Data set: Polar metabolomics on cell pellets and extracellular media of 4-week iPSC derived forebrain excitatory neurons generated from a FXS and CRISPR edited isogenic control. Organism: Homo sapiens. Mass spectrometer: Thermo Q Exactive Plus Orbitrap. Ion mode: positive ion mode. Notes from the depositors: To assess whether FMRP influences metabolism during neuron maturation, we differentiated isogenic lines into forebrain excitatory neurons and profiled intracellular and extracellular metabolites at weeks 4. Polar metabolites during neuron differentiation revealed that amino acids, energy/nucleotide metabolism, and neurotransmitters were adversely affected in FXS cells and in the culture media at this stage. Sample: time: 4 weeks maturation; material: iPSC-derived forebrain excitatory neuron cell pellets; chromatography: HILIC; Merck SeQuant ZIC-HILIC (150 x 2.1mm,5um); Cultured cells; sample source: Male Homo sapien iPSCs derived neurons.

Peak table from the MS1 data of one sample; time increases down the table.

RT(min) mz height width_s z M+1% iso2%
7.28 215.094 1.2e5 17 - - -
7.28 156.984 1.2e5 16 - - -
7.28 222.098 1.0e5 17 - - -
7.28 158.118 7.8e4 36 - - -
7.28 169.097 7.3e4 32 - - -
7.28 194.010 6.9e4 12 - - -
7.28 140.011 6.0e4 13 - - -
7.28 164.930 4.9e4 16 - - -
7.28 248.061 4.2e4 9 - - -
7.28 184.073 3.4e4 10 - - -
7.28 135.081 3.2e4 14 - - -
7.30 294.118 1.1e5 10 - - -
7.30 285.047 1.0e5 10 - - -
7.30 122.097 7.3e4 32 - - -
7.30 174.076 7.0e4 19 - - -
7.30 503.051 4.7e4 6 - - -
7.30 148.061 4.7e4 7 - - -
7.30 197.129 3.9e4 19 - - -
7.30 208.133 3.6e4 12 - - -
7.33 713.067 4.0e5 10 - - -
7.33 711.070 3.4e5 10 - - -
7.33 715.064 3.0e5 10 - - -
7.33 304.087 2.8e5 10 - - -
7.33 338.050 2.4e5 9 - - -
7.33 340.047 1.9e5 10 - - -
7.33 446.054 1.7e5 10 - - -
7.33 709.073 1.7e5 10 - - -
7.33 444.057 1.5e5 10 - - -
7.33 499.057 1.4e5 9 - - -
7.33 448.050 1.3e5 9 - - -
7.33 177.044 1.2e5 9 - - -
7.33 501.054 1.1e5 9 - - -
7.33 336.053 1.1e5 10 - - -
7.33 719.058 1.0e5 9 - - -
7.33 179.041 9.5e4 9 - - -
7.33 150.128 8.3e4 25 - - -
7.33 287.044 7.4e4 7 - - -
7.33 393.051 7.4e4 10 - - -
7.33 303.090 7.2e4 7 - - -
7.33 283.050 6.6e4 6 - - -
